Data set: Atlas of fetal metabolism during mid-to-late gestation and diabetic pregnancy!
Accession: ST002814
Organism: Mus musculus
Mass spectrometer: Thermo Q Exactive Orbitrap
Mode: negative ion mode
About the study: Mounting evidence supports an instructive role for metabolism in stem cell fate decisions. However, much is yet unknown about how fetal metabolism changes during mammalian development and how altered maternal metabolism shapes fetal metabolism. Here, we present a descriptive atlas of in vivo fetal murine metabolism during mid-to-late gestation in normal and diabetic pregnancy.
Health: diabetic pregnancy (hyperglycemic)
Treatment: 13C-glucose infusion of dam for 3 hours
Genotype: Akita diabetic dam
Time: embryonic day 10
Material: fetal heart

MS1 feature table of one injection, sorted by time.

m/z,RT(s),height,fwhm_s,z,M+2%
744.6981,990,2.5e4,24,-,-
296.9014,990,1.6e4,38,-,-
493.7843,993,5.1e4,34,-,-
652.7305,993,2.5e4,14,-,-
302.9482,993,2.2e4,28,-,-
349.8688,993,1.6e4,45,-,-
94.9691,993,1.6e4,68,-,-
278.9293,997,8.3e4,48,-,-
318.9218,997,7.4e4,45,-,-
384.8936,997,6.7e4,24,-,-
485.7969,997,4.8e4,38,-,-
424.8863,997,3.3e4,21,-,-
583.7737,997,2.8e4,17,-,-
612.7951,997,2.7e4,17,-,-
760.6718,997,2.3e4,31,-,-
994.5843,997,2.3e4,14,-,-
622.7609,997,2.3e4,31,-,-
458.8314,997,1.9e4,17,-,-
415.8385,1000,2.5e4,42,-,-
452.8117,1000,2.0e4,17,-,-
183.0280,1004,6.3e4,70,-,-
142.0496,1004,1.6e4,39,-,-
602.6745,1007,2.0e4,18,-,-
428.8046,1007,1.8e4,17,-,-
470.8120,1007,1.6e4,46,-,-
480.7367,1011,9.4e4,21,-,-
420.7994,1011,7.1e4,21,-,-
414.7653,1011,4.4e4,21,-,-
458.7560,1011,3.8e4,21,-,-
482.7349,1011,3.3e4,21,-,-
580.6930,1011,2.2e4,14,-,-
520.7557,1011,2.2e4,14,-,-
686.6558,1011,1.9e4,14,-,-
522.7265,1011,1.4e4,17,-,-
261.8829,1011,1.2e4,18,-,-
588.6991,1011,1.2e4,14,-,-
235.1208,1011,1.2e4,212,-,-
336.8171,1014,1.0e5,21,-,-
292.8274,1014,5.7e4,21,-,-
436.7734,1014,4.0e4,14,-,-
374.7728,1014,3.4e4,14,-,-
338.8149,1014,3.4e4,18,-,-
496.7108,1014,3.2e4,14,-,-
398.8169,1014,2.3e4,14,-,-
364.8479,1014,2.3e4,32,-,-
422.7975,1014,2.2e4,21,-,-
482.7625,1014,1.9e4,21,-,-
294.8253,1014,1.6e4,14,-,-
207.9880,1014,1.6e4,14,-,-
300.8592,1014,1.5e4,14,-,-
161.9436,1014,1.4e4,14,-,-
314.8509,1014,1.3e4,14,-,-
420.8143,1014,1.2e4,14,-,-
259.8786,1014,1.2e4,14,-,-
232.9046,1018,3.0e4,25,-,-
298.8762,1018,2.7e4,29,-,-
324.8556,1018,2.1e4,29,-,-
160.9088,1018,2.0e4,50,-,-
404.8402,1018,1.9e4,25,-,-
202.9172,1018,1.9e4,77,-,-
380.8219,1018,1.6e4,21,-,-
94.9762,1018,1.0e4,125,-,-
254.8625,1021,3.7e4,28,-,-
360.8259,1021,3.3e4,36,-,-
182.9987,1021,3.2e4,18,-,-
376.8002,1021,2.4e4,25,-,-
466.7885,1021,1.8e4,39,-,-
442.7699,1021,1.8e4,14,-,-
338.8444,1021,1.7e4,29,-,-
211.9566,1021,1.1e4,15,-,-
156.9072,1025,5.2e4,61,-,-
426.7952,1025,2.7e4,29,-,-
266.0103,1025,2.6e4,74,-,-
278.8770,1025,2.5e4,25,-,-
450.8151,1025,1.9e4,32,-,-
348.8740,1025,1.8e4,50,-,-
158.9077,1025,1.8e4,47,-,-
480.7817,1025,1.7e4,18,-,-
306.9214,1025,1.5e4,36,-,-
464.8087,1025,1.4e4,36,-,-
240.8892,1025,1.3e4,32,-,-
172.9161,1028,9.0e4,47,-,-
216.9303,1028,5.9e4,39,-,-
210.9254,1028,4.5e4,32,-,-
156.9384,1028,4.0e4,47,-,-
182.9456,1028,2.4e4,39,-,-
320.8338,1028,2.4e4,32,-,-
394.8484,1028,2.1e4,97,-,-
222.9102,1028,1.9e4,18,-,-
434.8412,1028,1.6e4,58,-,-
306.0029,1028,1.3e4,43,-,-
192.9148,1028,1.3e4,15,-,-
222.0202,1028,1.2e4,47,-,-
184.9945,1028,1.2e4,40,-,-
238.8883,1032,8.6e4,51,-,-
344.8521,1032,4.2e4,65,-,-
304.8601,1032,3.7e4,47,-,-
410.8225,1032,3.6e4,43,-,-
282.9026,1032,3.2e4,81,-,-
140.9681,1032,2.2e4,32,-,-
